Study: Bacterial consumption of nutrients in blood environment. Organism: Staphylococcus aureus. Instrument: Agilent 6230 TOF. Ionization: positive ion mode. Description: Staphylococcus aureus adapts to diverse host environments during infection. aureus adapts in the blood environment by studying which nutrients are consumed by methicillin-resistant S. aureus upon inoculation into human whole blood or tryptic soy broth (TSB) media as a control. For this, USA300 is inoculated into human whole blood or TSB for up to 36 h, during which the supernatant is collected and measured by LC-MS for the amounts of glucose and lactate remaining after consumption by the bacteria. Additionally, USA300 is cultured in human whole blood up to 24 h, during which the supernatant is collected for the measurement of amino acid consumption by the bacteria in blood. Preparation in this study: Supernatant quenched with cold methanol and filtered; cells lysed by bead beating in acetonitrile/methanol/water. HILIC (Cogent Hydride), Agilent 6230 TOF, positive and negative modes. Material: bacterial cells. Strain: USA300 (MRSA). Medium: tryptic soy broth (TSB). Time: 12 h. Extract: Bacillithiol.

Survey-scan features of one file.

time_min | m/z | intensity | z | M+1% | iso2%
9.05 | 229.981 | 8.1e3 | - | - | -
9.07 | 474.169 | 3.1e4 | 1 | 22 | 19
9.07 | 526.183 | 1.7e4 | 1 | 26 | -
9.07 | 409.104 | 1.4e4 | - | - | -
9.07 | 214.007 | 1.3e4 | - | - | -
9.07 | 542.155 | 8.6e3 | - | - | -
9.08 | 650.286 | 1.5e4 | 1 | 29 | 22
9.08 | 533.209 | 1.4e4 | - | - | -
9.08 | 591.246 | 1.3e4 | 1 | 34 | -
9.08 | 464.141 | 6.8e3 | - | - | -
9.08 | 666.260 | 6.6e3 | - | - | -
9.10 | 643.259 | 1.6e4 | 1 | 25 | -
9.10 | 659.235 | 6.9e3 | - | - | -
9.12 | 448.167 | 1.5e4 | 1 | 23 | 42
9.12 | 331.088 | 1.3e4 | - | - | -
9.12 | 628.298 | 1.1e4 | - | - | -
9.12 | 767.362 | 1.0e4 | 1 | 39 | 24
9.13 | 692.349 | 3.3e4 | 1 | 32 | 16
9.13 | 565.245 | 1.2e4 | 1 | 25 | 47
9.13 | 760.336 | 9.2e3 | - | - | -
9.15 | 809.423 | 1.0e4 | 1 | 40 | -
9.15 | 745.365 | 8.8e3 | 1 | 34 | -
9.15 | 884.438 | 7.1e3 | 1 | 44 | -
9.15 | 741.441 | 6.7e3 | 1 | 41 | -
9.15 | 858.516 | 6.3e3 | - | - | -
9.17 | 624.359 | 2.2e4 | 1 | 34 | 15
9.18 | 608.390 | 2.4e4 | 1 | 36 | -
9.18 | 842.542 | 2.0e4 | 1 | 42 | -
9.18 | 959.620 | 1.3e4 | 1 | 46 | -
9.18 | 682.321 | 1.0e4 | 1 | 38 | 49
9.18 | 910.529 | 9.5e3 | 1 | 49 | -
9.20 | 793.452 | 2.4e4 | 1 | 36 | 11
9.20 | 612.330 | 2.2e4 | 1 | 32 | 14
9.20 | 729.406 | 7.7e3 | 1 | 37 | -
9.20 | 590.349 | 7.4e3 | - | - | -
9.20 | 900.498 | 6.0e3 | - | - | -
9.22 | 668.358 | 1.2e4 | 1 | 34 | -
9.22 | 783.428 | 1.1e4 | 1 | 37 | 39
9.22 | 861.438 | 6.4e3 | - | - | -
9.23 | 356.192 | 4.2e4 | 1 | 19 | -
